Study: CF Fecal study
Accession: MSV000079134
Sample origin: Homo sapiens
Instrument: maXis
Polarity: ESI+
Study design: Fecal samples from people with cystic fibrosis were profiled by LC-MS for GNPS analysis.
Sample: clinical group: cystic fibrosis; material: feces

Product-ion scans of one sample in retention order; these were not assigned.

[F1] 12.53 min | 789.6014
- 99.053 3.7
- 133.097 35.1
- 144.088 4.3
- 149.109 27.6
- 155.111 7.0
- 166.103 3.7
- 177.127 23.1
- 199.141 4.9
- 221.155 8.7
- 249.133 14.5
- 293.164 17.9
- 513.437 15.4
- 514.436 4.8
- 557.467 20.0
- 558.469 7.3
- 781.085 5.0
- 781.586 5.6
- 789.603 100.0

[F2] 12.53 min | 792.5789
- 133.097 25.0
- 149.108 21.9
- 155.111 5.1
- 166.103 4.1
- 177.127 19.0
- 221.155 5.9
- 249.132 11.4
- 293.163 14.7
- 513.436 12.0
- 514.439 5.3
- 557.467 19.1
- 558.470 7.5
- 781.084 6.1
- 781.586 6.1
- 789.603 91.2
- 790.104 100.0
- 790.605 72.9
- 792.579 31.2

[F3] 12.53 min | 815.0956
- 133.097 28.4
- 149.109 22.9
- 155.111 5.4
- 166.103 5.1
- 177.126 21.5
- 221.156 8.6
- 249.133 10.8
- 293.163 12.6
- 513.436 15.7
- 514.441 5.6
- 557.467 18.8
- 558.468 9.5
- 803.602 5.5
- 811.617 95.5
- 812.119 100.0
- 812.620 81.9
- 813.119 32.0
- 815.095 20.3

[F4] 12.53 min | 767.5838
- 99.052 3.5
- 133.097 22.6
- 144.087 3.4
- 145.061 3.1
- 149.108 19.0
- 155.112 9.4
- 163.124 3.9
- 177.127 18.2
- 221.156 7.4
- 249.132 8.9
- 293.160 12.3
- 513.437 9.9
- 557.465 10.3
- 558.464 4.3
- 759.068 5.6
- 759.569 4.7
- 760.078 3.9
- 767.586 100.0

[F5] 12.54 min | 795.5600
- 133.096 9.0
- 144.088 16.6
- 149.108 20.1
- 166.103 13.3
- 177.127 8.0
- 188.118 8.0
- 249.132 8.8
- 293.162 11.7
- 513.437 9.1
- 557.466 11.7
- 558.465 6.4
- 791.107 6.2
- 791.607 6.5
- 792.080 97.6
- 792.580 100.0
- 793.082 69.8
- 793.583 28.3
- 795.560 29.6

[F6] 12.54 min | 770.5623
- 99.051 6.0
- 133.096 31.7
- 149.108 28.1
- 155.111 7.2
- 177.126 21.9
- 221.157 5.6
- 249.133 12.5
- 293.162 16.2
- 513.435 14.3
- 514.439 6.4
- 557.465 18.1
- 558.469 7.9
- 759.068 6.8
- 759.573 7.0
- 767.586 69.1
- 768.089 100.0
- 768.589 47.0
- 770.563 19.2

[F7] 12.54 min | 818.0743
- 133.095 6.4
- 144.087 8.5
- 149.108 12.6
- 166.103 11.9
- 188.118 5.6
- 249.132 6.5
- 293.162 9.1
- 513.436 8.5
- 514.435 4.6
- 557.466 8.7
- 558.466 5.4
- 814.094 39.9
- 814.595 100.0
- 815.096 64.3
- 815.598 22.8
- 816.096 6.9
- 816.572 67.8
- 818.074 11.4

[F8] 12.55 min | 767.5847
- 99.052 5.0
- 124.090 3.5
- 133.097 27.0
- 145.061 3.4
- 149.108 30.4
- 155.111 6.9
- 177.127 23.5
- 199.139 3.7
- 221.155 8.3
- 249.132 14.5
- 293.163 14.6
- 513.435 14.2
- 514.438 3.7
- 557.465 17.3
- 558.468 6.2
- 759.069 8.0
- 759.570 6.7
- 767.587 100.0

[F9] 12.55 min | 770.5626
- 133.097 21.6
- 149.108 24.4
- 155.110 5.9
- 177.126 14.7
- 221.155 5.5
- 249.133 13.2
- 293.163 12.4
- 513.435 9.7
- 514.439 4.5
- 557.465 14.6
- 558.469 6.2
- 759.068 6.4
- 759.570 7.1
- 760.073 4.4
- 767.586 88.8
- 768.088 100.0
- 768.588 66.1
- 770.563 31.1

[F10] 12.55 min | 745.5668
- 113.068 3.6
- 133.096 24.2
- 145.062 4.1
- 149.108 26.4
- 155.113 6.8
- 163.124 4.7
- 177.125 13.4
- 221.156 9.7
- 247.116 5.2
- 249.132 9.1
- 293.161 13.7
- 513.432 6.9
- 557.465 9.1
- 558.469 4.4
- 737.055 6.6
- 737.553 11.2
- 738.054 4.1
- 745.569 100.0

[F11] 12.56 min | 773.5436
- 133.095 8.0
- 144.089 15.1
- 149.107 15.4
- 166.103 9.6
- 177.125 8.3
- 188.117 5.6
- 249.131 8.0
- 293.161 7.1
- 513.436 9.3
- 557.463 6.9
- 558.469 5.3
- 762.047 5.7
- 769.590 6.4
- 770.061 94.6
- 770.562 100.0
- 771.064 67.0
- 771.564 24.7
- 773.540 34.7

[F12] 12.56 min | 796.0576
- 133.095 4.6
- 144.088 11.5
- 149.108 13.4
- 166.102 11.1
- 177.125 5.0
- 188.118 5.0
- 249.132 6.8
- 293.164 8.4
- 513.437 7.4
- 557.465 7.3
- 558.471 4.8
- 792.077 38.5
- 792.579 100.0
- 793.081 60.3
- 793.578 27.7
- 794.084 8.6
- 794.554 73.1
- 796.058 13.0

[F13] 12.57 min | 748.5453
- 133.096 20.0
- 144.086 4.2
- 149.108 23.7
- 155.111 4.5
- 163.123 3.7
- 177.126 13.1
- 221.154 4.6
- 249.132 9.5
- 293.161 12.3
- 513.431 9.8
- 557.464 8.9
- 558.468 5.2
- 737.053 6.5
- 737.555 8.4
- 745.568 62.1
- 746.071 100.0
- 746.571 39.2
- 748.549 24.7

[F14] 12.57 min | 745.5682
- 99.052 5.2
- 133.097 22.7
- 149.108 22.3
- 155.111 5.7
- 163.124 3.2
- 177.127 18.7
- 199.140 3.8
- 221.156 6.9
- 249.132 12.5
- 293.162 15.2
- 513.434 11.7
- 514.439 4.5
- 557.465 11.8
- 558.469 5.6
- 737.053 9.0
- 737.555 8.6
- 738.056 3.5
- 745.569 100.0

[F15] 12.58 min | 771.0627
- 133.097 26.3
- 149.108 29.5
- 155.111 6.5
- 177.126 17.8
- 221.155 6.7
- 249.132 16.3
- 293.162 15.1
- 513.434 13.3
- 514.437 6.3
- 557.464 19.6
- 558.467 6.3
- 759.068 7.9
- 759.568 7.3
- 767.584 100.0
- 768.086 95.7
- 768.587 83.0
- 769.086 24.6
- 771.064 19.7

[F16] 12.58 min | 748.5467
- 133.096 17.0
- 144.087 5.5
- 149.108 17.3
- 155.111 3.8
- 177.126 12.7
- 221.154 4.5
- 249.132 10.1
- 293.161 11.6
- 513.435 9.7
- 557.464 8.7
- 558.467 4.5
- 737.050 6.8
- 737.556 8.3
- 738.055 4.8
- 745.569 68.6
- 746.071 100.0
- 746.571 44.3
- 748.548 21.3

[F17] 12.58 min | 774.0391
- 133.096 9.8
- 144.087 15.5
- 149.108 20.4
- 166.103 11.6
- 177.126 9.8
- 188.117 5.7
- 249.130 7.8
- 293.161 8.2
- 513.432 10.7
- 514.437 5.1
- 557.462 8.6
- 558.463 5.4
- 770.059 46.5
- 770.563 100.0
- 771.061 36.7
- 771.562 22.3
- 772.064 7.7
- 774.040 15.5

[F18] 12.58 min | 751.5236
- 133.097 9.5
- 144.088 15.2
- 149.107 17.0
- 166.102 11.4
- 177.124 9.9
- 188.117 7.7
- 249.130 11.0
- 293.159 13.7
- 513.434 10.2
- 557.461 10.5
- 739.526 5.6
- 740.028 8.7
- 747.573 9.4
- 748.047 99.0
- 748.546 100.0
- 749.048 68.7
- 749.548 22.4
- 751.527 39.0

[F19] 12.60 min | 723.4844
- 99.043 3.3
- 124.078 3.7
- 133.084 25.2
- 149.093 25.9
- 155.096 5.7
- 177.109 14.0
- 199.121 3.2
- 221.134 4.9
- 247.092 3.2
- 249.109 14.8
- 293.134 14.1
- 513.386 7.2
- 557.414 8.8
- 558.416 5.2
- 714.970 8.3
- 715.472 8.4
- 715.975 4.0
- 723.486 100.0

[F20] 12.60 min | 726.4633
- 133.083 15.3
- 149.093 20.6
- 155.095 3.9
- 177.109 12.3
- 249.108 11.2
- 293.134 11.1
- 499.783 4.0
- 513.385 9.0
- 514.386 4.0
- 557.410 8.1
- 558.411 4.1
- 714.967 10.2
- 715.472 10.4
- 715.975 6.4
- 723.485 64.5
- 723.987 100.0
- 724.488 39.9
- 726.463 20.3

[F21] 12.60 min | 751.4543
- 133.083 9.8
- 144.073 15.1
- 149.093 15.1
- 166.086 11.5
- 177.108 6.5
- 188.102 4.0
- 249.106 11.0
- 293.133 7.7
- 513.386 5.6
- 557.408 4.7
- 739.460 4.6
- 739.959 4.4
- 747.502 10.9
- 747.974 100.0
- 748.477 94.1
- 748.978 66.3
- 749.480 27.7
- 751.456 47.2

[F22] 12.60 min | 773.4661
- 133.083 7.9
- 144.074 14.6
- 149.093 14.0
- 166.087 7.4
- 177.109 9.3
- 188.098 9.6
- 221.134 4.8
- 249.107 7.5
- 293.134 9.4
- 513.386 9.4
- 514.386 4.8
- 557.410 8.7
- 769.511 7.6
- 769.987 100.0
- 770.489 76.2
- 770.991 69.0
- 771.489 29.5
- 773.469 47.8

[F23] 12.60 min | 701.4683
- 133.083 41.5
- 149.093 49.0
- 155.096 10.6
- 177.110 19.1
- 193.116 6.7
- 221.134 7.4
- 249.107 24.3
- 279.116 7.2
- 293.133 28.6
- 477.769 11.3
- 513.378 13.5
- 557.406 15.5
- 692.947 18.7
- 693.457 23.7
- 693.961 15.2
- 695.429 7.8
- 696.433 7.6
- 701.472 100.0

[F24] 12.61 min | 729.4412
- 133.084 10.6
- 144.073 13.3
- 149.093 25.0
- 166.086 13.8
- 177.108 8.7
- 188.099 7.1
- 249.108 19.5
- 293.133 10.2
- 513.385 13.5
- 557.413 7.4
- 717.448 9.5
- 717.946 8.0
- 725.486 7.1
- 725.963 100.0
- 726.463 89.5
- 726.964 78.6
- 727.466 24.5
- 729.442 46.4

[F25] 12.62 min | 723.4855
- 99.042 5.8
- 133.084 36.0
- 149.094 40.9
- 155.096 8.7
- 177.109 26.0
- 199.122 5.1
- 221.134 6.4
- 247.093 5.1
- 249.109 20.8
- 293.134 21.2
- 513.386 14.1
- 514.387 5.9
- 557.411 14.6
- 558.415 6.4
- 714.971 18.8
- 715.471 12.2
- 715.972 6.5
- 723.486 100.0

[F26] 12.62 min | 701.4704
- 99.042 3.6
- 133.084 14.0
- 149.094 23.8
- 155.096 3.6
- 177.109 13.6
- 221.132 3.3
- 249.109 10.0
- 293.133 12.7
- 294.137 2.6
- 477.771 3.8
- 513.384 8.7
- 514.388 3.5
- 557.413 6.5
- 558.413 3.8
- 692.958 16.4
- 693.459 11.1
- 693.960 6.0
- 701.473 100.0

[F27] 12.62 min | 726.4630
- 133.084 22.0
- 149.094 30.4
- 155.096 5.5
- 177.109 15.5
- 221.134 4.3
- 249.108 12.7
- 293.133 15.4
- 513.385 11.3
- 514.389 5.4
- 557.411 13.0
- 558.413 6.0
- 714.970 10.2
- 715.471 14.8
- 715.974 8.2
- 723.486 88.0
- 723.987 100.0
- 724.488 56.2
- 726.464 33.2

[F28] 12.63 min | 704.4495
- 133.083 19.8
- 149.094 27.1
- 155.096 7.3
- 177.109 17.2
- 221.134 6.2
- 249.108 17.4
- 293.133 16.1
- 477.769 5.9
- 513.383 9.4
- 514.392 5.1
- 557.412 7.3
- 692.954 13.2
- 693.458 16.3
- 693.961 9.3
- 701.471 74.8
- 701.974 100.0
- 702.474 42.5
- 704.451 24.7

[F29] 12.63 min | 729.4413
- 133.082 7.7
- 144.074 15.2
- 149.093 27.4
- 166.085 11.2
- 177.107 9.8
- 188.100 7.1
- 249.108 9.0
- 293.134 9.7
- 513.387 8.5
- 514.391 6.4
- 557.410 6.3
- 717.449 6.8
- 717.948 6.7
- 725.961 85.2
- 726.464 100.0
- 726.965 59.1
- 727.465 24.4
- 729.443 43.5

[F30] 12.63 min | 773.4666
- 133.084 24.6
- 144.073 30.9
- 149.093 34.2
- 150.096 12.6
- 166.087 31.2
- 177.110 28.2
- 188.100 13.7
- 249.109 19.0
- 293.133 21.1
- 513.384 12.4
- 557.409 24.8
- 706.431 15.4
- 706.924 18.1
- 769.986 92.6
- 770.488 100.0
- 770.990 80.9
- 771.492 33.9
- 773.465 53.2

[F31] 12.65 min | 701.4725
- 99.042 7.2
- 124.078 4.8
- 133.084 31.9
- 149.095 32.5
- 155.096 7.0
- 177.110 19.4
- 221.135 6.3
- 249.109 18.4
- 293.135 23.7
- 477.769 5.7
- 513.385 13.0
- 514.389 4.5
- 557.411 11.6
- 558.415 4.6
- 692.959 23.2
- 693.460 14.8
- 693.959 8.3
- 701.473 100.0

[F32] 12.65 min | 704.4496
- 133.084 20.8
- 149.094 24.8
- 155.096 3.8
- 177.109 12.6
- 249.108 16.0
- 293.134 14.4
- 477.770 4.6
- 513.385 11.3
- 514.388 4.6
- 557.412 9.8
- 558.413 4.6
- 692.957 13.1
- 693.459 18.0
- 693.958 7.3
- 701.472 83.2
- 701.974 100.0
- 702.474 49.4
- 704.450 27.9

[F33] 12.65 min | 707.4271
- 133.083 13.7
- 144.074 14.5
- 149.093 23.1
- 166.087 13.1
- 177.110 7.5
- 249.108 13.6
- 293.132 15.7
- 513.382 11.7
- 557.411 8.1
- 695.433 11.4
- 695.936 10.2
- 696.434 8.9
- 703.480 7.7
- 703.949 89.2
- 704.452 100.0
- 704.951 72.4
- 705.453 26.1
- 707.428 44.4

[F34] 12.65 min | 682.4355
- 99.042 8.5
- 133.083 24.1
- 149.093 41.8
- 177.108 15.1
- 249.108 20.9
- 293.135 18.7
- 455.755 8.3
- 513.386 13.7
- 514.388 9.2
- 557.410 10.4
- 663.441 7.9
- 670.944 24.5
- 671.447 24.0
- 671.943 12.4
- 679.458 100.0
- 679.960 89.3
- 680.460 45.0
- 682.438 22.8

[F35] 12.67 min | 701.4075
- 99.034 6.5
- 113.047 4.3
- 133.072 29.0
- 149.080 40.1
- 155.082 6.8
- 177.093 24.1
- 221.113 5.6
- 249.085 21.4
- 293.107 28.3
- 477.726 5.7
- 513.337 10.9
- 514.341 5.1
- 557.359 11.6
- 558.363 5.3
- 692.893 22.1
- 693.394 20.5
- 693.895 8.4
- 701.409 100.0

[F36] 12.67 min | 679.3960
- 99.033 4.7
- 133.071 22.3
- 146.078 3.5
- 149.080 27.2
- 155.082 5.6
- 177.093 15.2
- 221.112 4.2
- 249.085 19.1
- 293.106 16.9
- 294.109 3.4
- 455.714 7.1
- 513.337 11.2
- 514.341 4.1
- 557.360 9.2
- 670.883 30.5
- 671.384 17.1
- 671.885 7.5
- 679.397 100.0

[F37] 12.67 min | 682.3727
- 133.072 21.4
- 144.060 4.9
- 149.080 36.5
- 155.081 5.0
- 177.092 12.1
- 249.085 16.6
- 293.107 16.2
- 455.715 6.3
- 513.338 11.4
- 514.342 4.5
- 557.359 9.7
- 670.883 19.5
- 671.384 17.2
- 671.883 10.0
- 679.396 91.6
- 679.898 100.0
- 680.399 44.5
- 682.374 25.4

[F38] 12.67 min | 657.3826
- 133.070 19.4
- 149.079 33.5
- 155.083 10.8
- 165.073 7.3
- 177.093 21.6
- 221.110 8.1
- 249.084 24.7
- 293.106 21.4
- 433.700 13.2
- 513.337 11.6
- 515.737 8.5
- 557.360 9.7
- 648.873 37.7
- 649.376 29.0
- 649.869 14.8
- 651.350 8.9
- 651.857 9.4
- 657.384 100.0

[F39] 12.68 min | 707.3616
- 133.070 12.1
- 144.060 10.8
- 149.079 23.8
- 166.071 10.9
- 177.093 11.4
- 249.083 15.4
- 293.106 11.5
- 513.338 7.1
- 514.339 6.9
- 557.361 8.8
- 695.368 11.1
- 695.873 9.6
- 701.318 6.9
- 703.882 74.4
- 704.384 100.0
- 704.887 64.8
- 705.383 22.6
- 707.362 33.4

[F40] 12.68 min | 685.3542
- 133.072 10.7
- 144.060 16.2
- 149.080 28.8
- 150.081 7.5
- 166.071 12.1
- 177.090 8.8
- 188.081 8.3
- 249.084 18.9
- 293.107 18.0
- 513.337 13.6
- 557.357 8.8
- 673.362 6.9
- 673.859 8.9
- 681.871 61.2
- 682.374 100.0
- 682.872 58.3
- 683.376 24.6
- 685.355 40.7

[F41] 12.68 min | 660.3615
- 133.071 34.4
- 149.080 37.3
- 177.092 18.2
- 249.085 17.2
- 293.105 16.6
- 433.703 12.1
- 513.337 15.7
- 514.338 9.6
- 557.361 11.1
- 648.869 21.5
- 649.375 24.3
- 649.874 12.3
- 651.348 9.3
- 651.849 7.6
- 657.383 100.0
- 657.886 74.8
- 658.386 48.6
- 660.364 26.9

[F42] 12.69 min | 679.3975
- 99.033 5.2
- 133.072 26.8
- 149.081 35.6
- 155.082 6.6
- 163.093 4.5
- 177.093 19.7
- 221.113 5.1
- 249.086 18.7
- 293.108 22.0
- 455.714 7.0
- 456.217 4.3
- 513.338 13.3
- 514.342 5.1
- 557.360 9.8
- 670.883 29.3
- 671.385 19.9
- 671.885 9.1
- 679.398 100.0

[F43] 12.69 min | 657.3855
- 99.033 3.0
- 133.072 18.9
- 149.080 28.6
- 150.082 3.0
- 155.081 3.5
- 177.093 10.1
- 221.109 3.4
- 249.086 14.4
- 293.108 15.7
- 433.703 9.2
- 434.207 3.4
- 513.338 9.7
- 514.340 5.2
- 557.359 5.8
- 648.873 30.5
- 649.373 20.8
- 649.875 9.9
- 657.386 100.0

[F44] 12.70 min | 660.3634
- 133.071 19.5
- 144.061 5.9
- 149.079 34.9
- 177.092 12.2
- 221.113 6.7
- 249.085 18.6
- 293.107 18.3
- 433.704 9.4
- 513.336 14.8
- 514.342 5.2
- 557.359 7.4
- 648.873 28.9
- 649.374 21.2
- 649.875 12.3
- 657.385 100.0
- 657.887 73.1
- 658.389 41.0
- 660.363 27.7

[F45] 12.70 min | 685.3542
- 144.061 12.6
- 149.079 20.0
- 150.082 8.7
- 166.072 8.5
- 177.092 8.0
- 249.085 16.5
- 293.106 8.2
- 458.190 8.7
- 513.335 15.3
- 557.362 7.8
- 673.365 9.0
- 673.859 11.3
- 674.364 9.6
- 681.872 60.4
- 682.375 100.0
- 682.876 53.6
- 683.375 18.3
- 685.354 46.8

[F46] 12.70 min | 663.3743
- 133.072 16.3
- 149.079 56.5
- 166.069 15.9
- 188.081 14.1
- 249.084 15.6
- 293.107 22.5
- 513.338 26.7
- 514.338 17.9
- 651.351 17.5
- 651.855 24.0
- 652.352 17.5
- 655.277 13.5
- 657.297 14.8
- 659.859 31.9
- 660.363 100.0
- 660.864 38.1
- 661.366 21.7
- 661.869 15.5

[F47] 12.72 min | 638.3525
- 99.033 14.6
- 133.072 47.4
- 149.080 65.5
- 177.092 24.9
- 249.086 51.0
- 293.107 41.7
- 411.694 15.2
- 412.195 13.5
- 493.727 12.5
- 513.338 27.6
- 626.861 42.7
- 627.365 37.9
- 627.864 24.1
- 629.342 21.5
- 635.377 100.0
- 635.875 60.6
- 636.376 50.7
- 638.353 35.5

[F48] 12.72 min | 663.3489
- 144.061 16.8
- 149.081 19.2
- 166.072 8.9
- 177.092 8.0
- 249.086 8.9
- 293.106 12.6
- 436.183 9.2
- 513.337 11.2
- 514.340 8.6
- 651.351 8.7
- 651.849 17.1
- 652.347 8.2
- 655.277 7.0
- 659.862 57.9
- 660.364 100.0
- 660.866 53.4
- 661.365 21.0
- 663.343 32.3

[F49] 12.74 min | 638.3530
- 133.072 42.7
- 149.080 66.4
- 177.093 26.9
- 249.086 35.7
- 293.107 34.4
- 411.694 15.2
- 493.724 11.2
- 513.337 24.5
- 514.340 11.1
- 557.361 12.7
- 626.861 43.5
- 627.364 29.8
- 627.863 20.9
- 629.338 11.4
- 635.375 100.0
- 635.875 62.1
- 636.379 39.4
- 638.356 39.9

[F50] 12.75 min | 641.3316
- 99.033 12.0
- 144.061 19.9
- 149.079 34.6
- 177.090 12.0
- 221.113 10.7
- 249.084 19.8
- 293.105 22.9
- 414.168 18.6
- 414.673 10.2
- 611.257 15.7
- 629.339 23.8
- 629.840 28.0
- 630.346 16.3
- 637.850 53.7
- 638.352 100.0
- 638.852 58.5
- 639.355 20.6
- 641.333 25.5

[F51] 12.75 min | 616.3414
- 133.072 43.0
- 146.049 21.5
- 149.079 80.8
- 177.092 41.3
- 249.085 37.2
- 293.108 59.6
- 389.684 41.0
- 392.159 23.5
- 513.338 49.0
- 557.363 29.7
- 604.850 62.9
- 605.350 37.6
- 605.861 33.9
- 607.322 25.5
- 613.365 100.0
- 613.867 76.0
- 614.366 44.1
- 616.344 70.3

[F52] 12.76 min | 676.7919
- 99.033 22.4
- 113.047 12.1
- 133.071 45.4
- 149.080 100.0
- 163.093 11.5
- 177.093 26.8
- 221.111 18.6
- 249.086 37.0
- 293.107 41.2
- 455.715 63.2
- 456.219 16.9
- 513.339 73.1
- 514.340 22.9
- 557.357 24.7
- 663.380 13.8
- 670.883 85.6
- 671.385 50.2
- 671.888 15.6

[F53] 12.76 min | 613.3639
- 99.034 16.4
- 113.047 19.1
- 133.071 71.8
- 146.048 36.4
- 149.079 100.0
- 177.093 28.9
- 249.085 47.3
- 293.108 48.8
- 389.683 28.3
- 471.713 22.0
- 513.337 32.4
- 514.341 16.8
- 557.361 20.4
- 604.852 92.9
- 605.353 49.5
- 605.857 21.6
- 607.325 20.0
- 613.361 85.4

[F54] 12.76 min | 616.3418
- 99.034 21.8
- 133.071 47.7
- 149.080 74.1
- 177.092 29.1
- 249.085 58.1
- 293.108 38.6
- 389.682 34.9
- 513.339 49.4
- 514.342 22.2
- 604.852 63.0
- 605.350 38.7
- 605.852 30.0
- 607.324 29.5
- 607.821 25.6
- 613.364 100.0
- 613.865 60.4
- 614.365 52.7
- 616.339 38.0

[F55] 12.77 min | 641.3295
- 99.033 15.7
- 133.073 28.3
- 144.059 22.0
- 149.079 48.7
- 188.085 14.7
- 249.085 32.2
- 293.105 40.2
- 513.338 18.6
- 514.333 16.2
- 611.262 20.3
- 613.271 14.8
- 629.834 25.7
- 630.343 23.2
- 637.852 59.7
- 638.353 100.0
- 638.853 47.4
- 639.353 27.4
- 641.330 45.6

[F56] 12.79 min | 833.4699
- 99.033 10.3
- 131.056 11.4
- 133.072 47.9
- 144.062 11.3
- 145.035 9.5
- 149.080 49.0
- 155.083 9.7
- 177.092 38.5
- 199.101 12.6
- 219.101 12.8
- 221.114 13.3
- 247.068 11.7
- 249.088 33.2
- 293.108 39.0
- 513.340 37.8
- 557.362 40.5
- 558.365 13.4
- 833.472 100.0

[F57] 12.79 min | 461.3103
- 158.949 3.5
- 317.211 6.9
- 461.310 100.0

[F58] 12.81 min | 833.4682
- 133.072 30.5
- 146.075 8.2
- 149.079 26.0
- 150.085 8.3
- 177.091 23.1
- 219.097 13.7
- 221.114 11.7
- 233.079 8.6
- 247.072 8.4
- 249.084 36.3
- 293.107 28.0
- 513.341 12.0
- 514.344 16.0
- 557.360 36.4
- 558.363 15.2
- 728.350 8.4
- 824.952 8.9
- 833.470 100.0

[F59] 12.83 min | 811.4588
- 131.058 13.6
- 133.071 42.6
- 146.047 10.4
- 149.080 34.9
- 155.081 10.7
- 175.079 13.6
- 177.092 34.7
- 187.072 11.0
- 219.097 14.8
- 221.115 11.0
- 249.084 22.5
- 293.106 42.0
- 294.110 11.6
- 513.341 33.2
- 514.348 21.7
- 557.361 34.2
- 558.361 20.5
- 811.458 100.0

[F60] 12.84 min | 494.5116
- 242.262 5.3
- 494.513 100.0
